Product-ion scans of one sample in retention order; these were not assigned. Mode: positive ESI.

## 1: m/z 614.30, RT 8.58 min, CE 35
M/Z	int
204.88	0.19
307.48	0.85
309.06	0.09
415.32	0.14
454.93	0.08
526.55	0.12
534.97	0.07
567.87	0.21
569.25	0.53
572.71	0.06
579.33	0.49
590.80	0.15
596.22	0.27
597.48	1.00

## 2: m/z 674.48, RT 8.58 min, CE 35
M/Z	int
336.60	0.28
449.78	0.53
595.15	0.12
606.21	0.13
607.36	1.00
629.02	0.40
656.25	0.23
657.55	0.12
661.59	0.36

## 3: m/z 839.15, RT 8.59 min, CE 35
M/Z	int
702.67	0.49
769.30	0.19
792.89	1.00

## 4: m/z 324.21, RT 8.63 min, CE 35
M/Z	int
212.09	0.03
268.16	1.00

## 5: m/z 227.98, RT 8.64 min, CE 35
M/Z	int
186.91	1.00
210.07	0.05

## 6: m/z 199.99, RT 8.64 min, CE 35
M/Z	int
158.89	1.00
181.98	0.04

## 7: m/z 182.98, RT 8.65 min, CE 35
M/Z	int
141.80	1.00

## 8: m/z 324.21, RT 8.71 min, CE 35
M/Z	int
212.06	0.04
268.13	1.00

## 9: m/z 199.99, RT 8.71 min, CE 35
M/Z	int
158.84	1.00
182.03	0.05

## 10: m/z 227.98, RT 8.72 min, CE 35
M/Z	int
186.84	1.00
210.12	0.04

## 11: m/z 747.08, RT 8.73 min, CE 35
M/Z	int
335.61	0.18
647.25	1.00
686.67	0.97
705.45	0.41
710.60	0.62
716.93	0.38
732.05	0.43
732.93	0.60
747.35	0.77

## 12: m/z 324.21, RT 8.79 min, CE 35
M/Z	int
211.99	0.03
268.13	1.00

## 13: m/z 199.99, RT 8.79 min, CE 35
M/Z	int
158.89	1.00
182.05	0.04

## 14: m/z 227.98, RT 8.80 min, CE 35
M/Z	int
186.90	1.00
210.09	0.05

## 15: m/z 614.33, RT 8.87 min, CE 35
M/Z	int
265.05	0.18
305.37	0.50
307.50	0.38
308.45	0.09
323.18	0.13
340.21	0.11
341.21	0.15
349.40	0.21
381.14	0.13
390.84	0.45
455.21	0.43
460.06	0.25
482.03	0.27
526.46	0.20
534.03	0.16
552.92	0.42
569.36	1.00
573.68	0.21
575.99	0.25
578.30	0.36
596.49	0.40
599.83	0.10

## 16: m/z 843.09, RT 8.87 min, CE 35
M/Z	int
554.49	0.68
640.96	0.41
780.09	0.50
815.33	0.41
824.46	0.66
825.15	1.00

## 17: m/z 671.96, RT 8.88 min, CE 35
M/Z	int
258.24	0.14
479.36	0.18
504.15	0.07
542.51	0.12
567.59	0.09
584.24	0.14
614.51	0.19
628.69	0.31
630.53	0.46
654.08	0.32
666.76	1.00

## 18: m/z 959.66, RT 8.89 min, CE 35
M/Z	int
914.72	1.00

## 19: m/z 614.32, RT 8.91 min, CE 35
M/Z	int
306.61	0.33
307.58	0.50
333.29	1.00
349.33	0.35
399.31	0.74
434.40	0.64
488.82	0.56
501.26	0.24
525.95	0.42
573.09	0.51
577.51	0.35
597.34	0.15
614.53	0.17

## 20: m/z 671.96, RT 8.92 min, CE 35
M/Z	int
370.86	0.58
403.09	0.11
415.66	0.57
567.37	0.19
570.31	0.21
572.16	0.17
574.06	0.10
580.60	0.19
594.29	0.06
613.37	0.20
627.52	0.25
628.62	0.08
630.54	0.17
638.97	1.00
644.80	0.25
654.01	0.45
662.79	0.16

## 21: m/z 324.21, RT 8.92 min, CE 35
M/Z	int
213.13	0.03
268.16	0.66
269.16	1.00
288.94	0.05
307.05	0.04

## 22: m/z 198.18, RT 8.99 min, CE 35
M/Z	int
66.89	0.15
68.88	0.48
70.88	0.16
71.88	0.23
78.84	0.21
80.95	0.39
82.93	1.00
85.88	0.15
92.96	0.42
94.89	0.32
96.90	0.63
99.97	0.33
106.96	0.61
110.94	0.29
114.01	0.28
120.96	0.52
124.96	0.17
128.07	0.27
141.87	0.11
156.92	0.17
163.12	0.12
180.11	0.24

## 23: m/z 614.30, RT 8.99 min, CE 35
M/Z	int
236.12	0.12
256.14	0.04
307.11	1.00
307.79	0.06
333.27	0.58
349.77	0.07
443.43	0.19
456.48	0.20
486.33	0.34
516.15	0.36
578.04	0.23
595.88	0.25
597.32	0.20

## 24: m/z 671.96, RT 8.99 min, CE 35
M/Z	int
351.57	0.93
463.27	0.64
567.29	0.52
610.75	0.62
625.69	0.39
664.56	1.00

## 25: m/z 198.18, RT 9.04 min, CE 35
M/Z	int
66.83	0.19
68.94	0.52
71.95	0.22
78.89	0.23
80.85	0.51
82.87	0.90
85.94	0.24
92.92	0.48
94.97	0.50
96.89	1.00
99.98	0.37
106.98	0.52
108.97	0.17
110.90	0.29
114.01	0.38
120.88	0.72
124.99	0.24
128.08	0.19
135.01	0.16
138.94	0.14
156.95	0.15
180.01	0.33

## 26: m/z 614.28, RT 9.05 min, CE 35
M/Z	int
177.26	0.05
265.24	0.17
323.07	0.09
330.34	0.15
333.36	0.18
370.13	0.08
461.19	0.20
467.64	0.36
495.42	0.15
552.01	0.28
588.61	0.27
593.68	0.12
594.72	0.13
595.83	1.00

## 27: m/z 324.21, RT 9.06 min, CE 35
M/Z	int
268.09	0.47
269.15	1.00

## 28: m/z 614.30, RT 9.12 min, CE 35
M/Z	int
237.15	0.64
305.52	0.22
307.46	1.00
309.15	0.24
345.05	0.44
415.92	0.62
428.49	0.87
509.76	0.66
568.13	0.59
570.99	0.49
577.07	0.87
578.59	0.44
595.93	0.26
597.32	0.66

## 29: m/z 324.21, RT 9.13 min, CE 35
M/Z	int
268.14	0.42
269.21	1.00
288.72	0.04
307.04	0.04

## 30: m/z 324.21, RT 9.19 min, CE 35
M/Z	int
212.12	0.04
268.14	1.00

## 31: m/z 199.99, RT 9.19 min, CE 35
M/Z	int
158.83	1.00
182.00	0.04

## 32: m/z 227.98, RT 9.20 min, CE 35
M/Z	int
186.84	1.00

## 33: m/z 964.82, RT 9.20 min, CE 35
M/Z	int
760.00	0.37
939.38	0.45
940.81	1.00

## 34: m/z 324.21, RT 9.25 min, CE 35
M/Z	int
268.15	1.00

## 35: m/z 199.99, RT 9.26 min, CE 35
M/Z	int
158.81	1.00

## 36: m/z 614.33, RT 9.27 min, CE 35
M/Z	int
305.50	0.29
307.77	0.66
308.41	0.16
371.36	0.23
510.83	0.52
525.04	0.16
577.39	0.33
584.64	0.14
590.98	0.32
595.65	0.69
605.03	1.00
609.89	0.31

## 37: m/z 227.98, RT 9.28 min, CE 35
M/Z	int
186.91	1.00

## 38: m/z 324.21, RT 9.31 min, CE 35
M/Z	int
212.08	0.04
268.15	1.00

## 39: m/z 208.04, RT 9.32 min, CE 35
M/Z	int
89.10	0.07
106.99	0.05
132.77	0.12
133.94	0.14
146.01	0.10
150.89	0.19
152.07	0.29
162.00	0.18
163.97	0.15
166.12	0.07
166.90	1.00
177.96	0.05
180.02	0.19
184.73	0.19
187.02	0.26
187.70	0.06
189.47	0.15
190.10	0.43
195.32	0.07
196.25	0.13
198.34	0.05
199.77	0.06

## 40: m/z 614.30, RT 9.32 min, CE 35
M/Z	int
218.80	0.05
228.04	0.06
256.90	0.13
304.93	0.18
306.41	0.26
307.27	1.00
314.18	0.07
333.56	0.07
352.78	0.07
381.09	0.09
385.50	0.19
399.60	0.07
473.32	0.09
516.65	0.14
540.00	0.13
546.88	0.12
557.75	0.17
567.82	0.24
576.83	0.24
591.81	0.18
596.00	0.15
597.47	0.07

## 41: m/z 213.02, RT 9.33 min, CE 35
M/Z	int
87.88	0.04
110.99	0.06
126.98	0.05
148.95	0.28
152.97	0.05
154.10	0.05
154.98	0.04
156.90	0.04
165.01	0.05
166.87	1.00
170.23	0.06
170.86	0.11
171.86	0.19
177.04	0.09
182.97	0.17
185.03	0.14
189.78	0.06
192.04	0.17
195.04	0.93
198.03	0.03
201.06	0.06
212.99	0.05

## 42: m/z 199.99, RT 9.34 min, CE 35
M/Z	int
107.93	0.04
158.82	1.00
179.14	0.03
182.09	0.07
190.87	0.04

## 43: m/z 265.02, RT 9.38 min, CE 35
M/Z	int
223.94	1.00
241.71	0.19

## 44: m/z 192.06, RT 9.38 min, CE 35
M/Z	int
118.86	0.26
131.99	0.15
135.11	0.08
145.81	0.10
148.01	0.18
149.12	0.17
150.00	0.14
150.94	0.71
156.14	1.00
162.05	0.14
163.10	0.08
164.03	0.54
165.08	0.09
168.33	0.19
171.12	0.95
172.21	0.21
173.99	0.70
175.01	0.12
179.79	0.35
180.57	0.10
182.97	0.49
186.14	0.25

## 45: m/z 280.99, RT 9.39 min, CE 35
M/Z	int
235.12	0.05
239.87	1.00
257.05	0.06
257.81	0.03
263.15	0.07
265.02	0.11

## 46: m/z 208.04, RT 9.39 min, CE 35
M/Z	int
132.95	0.04
134.14	0.05
145.92	0.12
148.11	0.09
151.02	0.09
152.04	0.22
153.61	0.04
161.87	0.12
163.91	0.09
165.01	0.07
166.20	0.20
167.02	1.00
172.96	0.04
177.94	0.06
180.08	0.09
184.98	0.25
186.95	0.06
190.02	0.38
192.92	0.05
194.03	0.05
196.22	0.11
198.80	0.05

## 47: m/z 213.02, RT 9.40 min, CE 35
M/Z	int
88.01	0.03
126.96	0.03
138.81	0.04
148.89	0.38
150.87	0.04
152.85	0.03
154.98	0.08
165.00	0.10
166.90	1.00
168.85	0.09
171.02	0.13
171.91	0.14
177.01	0.03
183.03	0.37
184.96	0.11
192.46	0.04
194.94	0.76
201.09	0.08
213.02	0.05

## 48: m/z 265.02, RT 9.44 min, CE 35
M/Z	int
223.87	1.00
241.71	0.19

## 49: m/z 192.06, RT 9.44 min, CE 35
M/Z	int
84.74	0.05
99.99	0.07
118.76	0.16
135.01	0.05
135.89	0.18
145.86	0.07
147.10	0.11
148.08	0.06
150.01	0.18
150.98	0.29
156.09	1.00
161.90	0.17
163.85	0.39
164.75	0.13
168.92	0.08
171.18	0.93
173.96	0.16
176.08	0.05
179.67	0.05
180.74	0.12
183.10	0.59
184.30	0.19

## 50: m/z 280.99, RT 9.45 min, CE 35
M/Z	int
235.11	0.04
239.80	1.00
252.66	0.03
257.59	0.10
263.19	0.04
265.01	0.08

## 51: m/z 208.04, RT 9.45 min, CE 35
M/Z	int
109.98	0.05
133.99	0.08
135.03	0.04
138.07	0.09
146.79	0.03
150.14	0.03
151.10	0.11
152.04	0.07
162.03	0.28
162.97	0.03
163.96	0.20
166.92	1.00
172.11	0.03
180.01	0.21
184.92	0.23
187.14	0.24
188.02	0.14
189.99	0.22
195.92	0.05

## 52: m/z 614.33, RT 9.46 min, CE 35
M/Z	int
307.43	0.06
499.06	0.04
500.66	0.05
540.90	0.04
556.89	0.07
567.81	1.00
568.91	0.37
585.16	0.30
586.18	0.10
586.95	0.05

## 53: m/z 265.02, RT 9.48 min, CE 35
M/Z	int
223.86	1.00
241.78	0.18

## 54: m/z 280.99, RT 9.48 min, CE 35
M/Z	int
239.83	1.00
257.61	0.07
263.02	0.04
265.05	0.11

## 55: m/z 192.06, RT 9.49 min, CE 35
M/Z	int
72.00	0.10
119.10	0.43
140.58	0.12
145.96	0.13
147.18	0.07
147.96	0.36
149.38	0.11
150.97	0.31
156.16	0.24
161.73	0.38
163.13	0.07
163.95	0.20
164.93	0.08
171.04	1.00
171.86	0.33
173.00	0.09
174.05	0.31
175.35	0.07
177.24	0.19
179.77	0.53
180.43	0.07
183.00	0.53

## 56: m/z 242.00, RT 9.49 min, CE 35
M/Z	int
182.93	0.26
195.96	0.14
200.88	1.00
214.03	0.03
218.84	0.12
223.28	0.03
223.99	0.34
241.91	0.05

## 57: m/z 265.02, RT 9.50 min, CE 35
M/Z	int
225.83	1.00
243.29	0.05
243.89	0.13

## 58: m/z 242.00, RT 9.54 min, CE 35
M/Z	int
182.95	0.17
195.99	0.10
200.84	0.72
218.80	0.07
223.86	1.00
241.82	0.08

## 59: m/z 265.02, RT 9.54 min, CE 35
M/Z	int
225.82	1.00
243.20	0.03
243.87	0.16

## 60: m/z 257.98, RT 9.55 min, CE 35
M/Z	int
198.86	1.00
211.93	0.19
216.92	0.38
222.40	0.04
234.83	0.06
239.23	0.03
239.96	0.23
246.04	0.04
258.08	0.06

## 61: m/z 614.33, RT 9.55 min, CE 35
M/Z	int
214.84	0.05
500.00	0.03
500.90	0.03
541.09	0.04
567.89	1.00
568.90	0.25
584.63	0.20
585.49	0.37
586.78	0.08

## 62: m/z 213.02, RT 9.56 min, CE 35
M/Z	int
129.02	0.03
148.89	0.71
150.91	0.04
154.86	0.27
156.95	0.06
164.98	0.16
166.97	0.81
168.91	0.18
169.93	0.03
170.99	0.34
171.93	0.04
176.97	0.03
183.03	0.64
184.97	0.18
191.13	0.03
194.88	1.00
200.74	0.04
205.59	0.04
212.87	0.05

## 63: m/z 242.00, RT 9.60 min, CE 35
M/Z	int
182.98	0.11
195.95	0.06
200.81	0.56
218.90	0.05
223.86	1.00
241.81	0.13

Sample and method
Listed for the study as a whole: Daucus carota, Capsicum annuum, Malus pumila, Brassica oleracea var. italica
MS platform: LTQ-FT (Thermo Fisher Scientific)
Run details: isolate: KDRI2022_SE62_KP011; tissue: peeled fruit; organism: Citrus sinensis
Study: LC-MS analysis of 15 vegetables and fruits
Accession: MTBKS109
